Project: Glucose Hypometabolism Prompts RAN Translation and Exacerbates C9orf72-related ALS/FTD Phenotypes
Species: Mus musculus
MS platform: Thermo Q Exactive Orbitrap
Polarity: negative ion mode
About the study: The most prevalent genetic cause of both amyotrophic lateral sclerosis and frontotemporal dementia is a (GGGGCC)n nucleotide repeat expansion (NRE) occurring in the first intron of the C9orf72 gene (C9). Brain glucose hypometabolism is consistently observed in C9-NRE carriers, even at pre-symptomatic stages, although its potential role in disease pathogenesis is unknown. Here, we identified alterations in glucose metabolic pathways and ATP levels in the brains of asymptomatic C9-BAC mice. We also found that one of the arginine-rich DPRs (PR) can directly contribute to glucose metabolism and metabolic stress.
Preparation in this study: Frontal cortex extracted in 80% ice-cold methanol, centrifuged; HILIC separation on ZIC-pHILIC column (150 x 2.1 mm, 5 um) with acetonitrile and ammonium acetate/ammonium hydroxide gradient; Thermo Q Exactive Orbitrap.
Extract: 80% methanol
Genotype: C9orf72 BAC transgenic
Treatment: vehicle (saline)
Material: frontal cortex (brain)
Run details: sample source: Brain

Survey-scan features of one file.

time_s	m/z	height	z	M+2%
4	89.024	9.7e5	-	-
35	89.024	9.5e5	-	-
45	89.024	9.6e5	-	-
45	155.002	8.2e5	-	-
61	89.024	8.2e5	-	-
64	89.024	8.4e5	-	-
66	155.002	8.2e5	-	-
74	155.002	7.7e5	-	-
87	89.024	9.2e5	-	-
87	155.002	7.7e5	-	-
97	155.002	7.6e5	-	-
108	155.002	7.2e5	-	-
115	155.002	7.3e5	-	-
116	89.024	9.3e5	-	-
130	168.989	7.1e6	1	-
130	274.979	4.1e5	1	-
131	212.979	4.6e6	1	-
132	89.024	8.9e5	-	-
134	155.002	7.2e5	-	-
143	89.024	8.9e5	-	-
147	89.024	8.4e5	-	-
171	143.108	3.5e5	1	-
172	155.002	7.0e5	-	-
173	89.024	7.3e5	-	-
186	89.024	8.1e5	-	-
192	155.002	7.4e5	-	-
194	88.004	4.7e5	-	-
195	89.024	9.0e5	-	-
195	114.989	5.6e5	-	-
195	112.954	4.4e5	-	-
196	112.981	6.0e5	-	-
196	112.989	4.7e5	-	-
196	112.980	2.8e5	-	-
197	174.986	7.6e5	1	-
197	113.017	5.6e5	-	-
197	112.953	3.0e5	-	-
199	194.988	3.7e5	1	-
200	112.985	1.2e8	1	-
200	226.978	3.1e6	1	1
200	248.960	3.0e5	-	-
201	128.035	3.4e6	-	-
205	155.002	7.5e5	-	-
205	130.087	4.9e5	-	-
206	121.041	3.4e5	1	-
209	99.006	2.8e5	-	-
220	130.087	5.2e5	-	-
222	137.024	5.0e5	1	2
227	89.024	8.6e5	-	-
244	155.002	7.2e5	-	-
244	88.004	5.0e5	-	-
249	131.071	5.0e5	1	-
260	89.024	8.4e5	-	-
275	89.024	7.9e5	-	-
281	111.020	4.3e6	1	2
285	155.002	7.8e5	-	-
285	88.004	4.6e5	-	-
286	89.024	7.7e5	-	-
289	233.103	6.8e5	1	1
298	89.024	8.3e5	-	-
301	135.971	3.1e5	-	-
307	89.024	8.4e5	-	-
307	155.002	8.2e5	-	-
307	129.019	5.1e5	-	-
309	135.044	3.8e5	1	-
310	326.110	5.7e7	1	2
310	134.047	2.0e7	1	-
310	266.089	1.1e7	1	1
310	302.066	6.5e6	1	32
310	541.171	5.1e6	1	4
310	329.085	2.5e6	1	-
310	190.054	2.3e6	1	4
310	533.186	1.9e6	1	4
310	540.175	1.2e6	-	-
310	348.092	5.9e5	1	-
310	457.151	4.0e5	1	-
310	637.159	3.4e5	1	-
310	808.268	3.1e5	1	-
311	156.991	2.8e5	-	-
314	408.113	3.0e5	-	-
317	117.056	1.5e6	1	-
319	392.138	2.7e5	1	-
333	89.024	9.1e5	-	-
336	112.052	4.3e6	1	-
342	89.024	8.4e5	-	-
352	89.024	1.0e6	-	-
355	155.002	9.9e5	-	-
355	495.117	3.6e5	1	4
356	243.062	1.2e7	1	1
356	279.039	3.5e6	1	32
356	303.083	3.2e6	1	2
356	306.058	2.1e6	1	2
356	111.020	9.5e5	1	-
356	325.065	6.1e5	1	2
356	487.131	3.9e5	1	5
356	170.833	3.0e5	-	-
364	137.035	2.8e5	1	-
365	133.992	3.2e5	1	4
368	151.061	7.3e5	1	-
370	89.024	9.2e5	-	-
372	155.002	1.1e6	-	-
372	217.034	4.6e5	-	-
373	293.051	1.1e6	1	-
373	375.054	2.9e5	1	-
374	135.031	1.6e7	1	-
377	89.024	9.6e5	-	-
377	102.019	4.6e5	1	-
391	253.093	3.3e5	1	-
395	164.071	5.4e6	1	-
399	103.040	4.7e5	1	-
407	130.087	1.0e7	1	-
407	131.090	6.5e5	1	-
408	89.024	1.1e6	-	-
408	87.009	6.4e5	-	-
413	87.009	9.0e5	1	-
413	118.918	5.8e5	-	-
418	349.076	4.7e5	1	-
421	267.073	1.2e7	1	1
422	535.154	4.9e5	1	4
422	281.099	2.7e5	1	-
423	218.103	5.4e6	1	1
423	410.130	6.0e5	1	4
424	392.120	5.2e5	1	-
426	89.024	1.2e6	-	-
428	117.019	5.1e5	-	-
428	88.004	5.0e5	-	-
432	233.030	1.3e6	-	-
436	128.035	4.1e6	-	-
436	173.009	1.7e6	-	-
436	142.998	6.4e5	1	-
436	130.051	5.4e5	1	-
436	160.061	3.8e5	1	-
437	226.996	2.6e6	1	31
437	208.986	4.6e5	1	32
438	129.019	1.6e6	1	-
438	347.025	3.0e5	1	-
440	190.035	6.2e5	1	-
441	89.024	1.2e6	-	-
448	166.018	2.1e6	1	5
449	274.981	3.9e5	1	30
450	148.044	1.1e6	-	-
450	103.040	8.8e5	-	-
452	203.082	9.0e5	1	-
452	242.078	6.6e5	1	-
453	254.015	1.8e6	1	-
453	236.005	4.8e5	-	-
454	223.082	4.7e5	1	-
455	148.044	2.1e6	1	4
455	181.050	6.1e5	1	-
455	142.998	5.1e5	-	-
457	103.040	1.9e6	1	1
461	89.024	1.3e6	-	-
462	147.030	5.3e5	-	-
463	178.018	4.7e5	1	5
463	243.062	3.9e5	1	-
465	160.061	4.2e5	1	-
465	194.906	2.7e5	-	-
467	89.024	8.5e6	-	-
467	155.002	1.9e6	-	-
470	101.024	4.5e5	1	-
473	130.087	7.0e5	-	-
474	89.024	2.2e8	1	-
474	270.975	5.7e5	-	-
474	281.051	3.5e5	-	-
475	186.045	1.5e7	1	26
476	187.042	5.8e7	1	1
476	221.012	1.2e6	1	11
478	89.047	1.5e6	-	-
479	179.056	2.0e6	1	-
479	201.038	7.6e5	1	-
479	115.021	5.8e5	-	-
479	263.041	3.1e5	-	-
480	89.024	3.8e8	1	1
480	171.027	1.4e6	1	-
480	288.986	1.2e6	-	-
480	287.989	3.2e5	-	-
480	71.014	3.2e5	-	-
480	247.013	2.8e5	-	-
483	89.002	1.9e6	1	-
483	87.009	8.6e5	-	-
483	112.985	6.0e5	-	-
483	88.909	3.9e5	-	-
483	125.001	3.6e5	-	-
485	89.003	1.3e6	-	-
485	89.033	3.0e5	-	-
487	89.024	2.3e8	-	-
487	116.072	4.7e6	1	-
490	147.030	5.1e5	-	-
491	114.056	2.0e6	1	-
491	282.084	6.5e5	1	-
492	112.986	5.7e5	-	-
494	116.035	3.9e5	-	-
495	89.024	1.2e8	-	-
497	89.024	1.3e8	-	-
497	217.003	1.2e6	1	1
497	217.083	6.9e5	1	-
497	147.030	6.1e5	-	-
497	201.025	5.6e5	1	-
497	228.993	4.9e5	1	-
498	151.061	8.9e5	1	-
500	222.134	7.4e5	1	-
